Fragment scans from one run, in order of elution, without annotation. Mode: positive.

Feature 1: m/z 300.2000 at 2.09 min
strong (>30%): 81.071 84.079 99.043 123.117 159.064 202.108
medium (5-30%): 84.958 138.955 160.990 195.001 211.084 223.949 241.952 250.155

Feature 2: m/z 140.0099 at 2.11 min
strong (>30%): 78.997 97.007 124.966
medium (5-30%): 76.963 88.993 99.002 106.949 108.967 110.008 119.013 122.969 127.951 129.966 137.948

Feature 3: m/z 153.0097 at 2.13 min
strong (>30%): 78.997 97.007 104.995 140.981 141.017
medium (5-30%): 79.020 101.014 106.972 108.989 109.012 110.018 118.016 123.008 139.000

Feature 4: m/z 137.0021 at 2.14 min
strong (>30%): 77.989 86.005 86.992 95.009 95.999 104.013
medium (5-30%): 71.005 76.996 78.986 87.996 89.998 105.009 107.002 116.006

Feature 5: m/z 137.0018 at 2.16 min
strong (>30%): 86.003 86.992 95.008 95.999 104.015
medium (5-30%): 77.989 87.998 97.006 116.005
weak (<5%): 91.983 94.941 95.071

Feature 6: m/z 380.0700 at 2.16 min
strong (>30%): 116.987 201.033 203.028 207.025 216.039 230.035 236.031 242.032 257.043 266.045 275.044 302.059 337.066
medium (5-30%): 260.044

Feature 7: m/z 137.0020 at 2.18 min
strong (>30%): 86.002 86.994 95.008 95.999 104.016
medium (5-30%): 76.997 77.987 87.930 87.995 97.005 99.008 116.003 116.996 125.011

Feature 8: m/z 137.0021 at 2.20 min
strong (>30%): 86.993 95.008 95.999 104.013
medium (5-30%): 76.997 77.988 86.003 94.984 116.007 125.010

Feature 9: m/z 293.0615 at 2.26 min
strong (>30%): 79.020 98.978 134.981 229.086 234.113
medium (5-30%): 107.048 116.984 128.987 135.045 136.041 165.073 201.003 237.028 267.035

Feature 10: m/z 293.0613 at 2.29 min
strong (>30%): 98.975 110.976 134.980 165.070 172.992 178.054 192.103 207.003 229.088
medium (5-30%): 97.028 181.065 182.072 234.112 255.035

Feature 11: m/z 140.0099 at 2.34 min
strong (>30%): 78.997 80.991 88.991 97.007 99.004
medium (5-30%): 80.026 98.987 101.001 107.946 110.011 111.002 117.016 124.963 125.006

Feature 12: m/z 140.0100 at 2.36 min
strong (>30%): 97.006 99.003 124.966
medium (5-30%): 78.997 79.992 81.074 95.010 109.004 109.975 110.010 119.018 122.970 124.995 127.949

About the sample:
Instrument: Maxis II HD Bruker q-TOF
Preparation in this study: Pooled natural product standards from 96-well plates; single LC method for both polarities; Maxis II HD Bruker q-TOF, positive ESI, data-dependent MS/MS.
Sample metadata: run type: standard
Project: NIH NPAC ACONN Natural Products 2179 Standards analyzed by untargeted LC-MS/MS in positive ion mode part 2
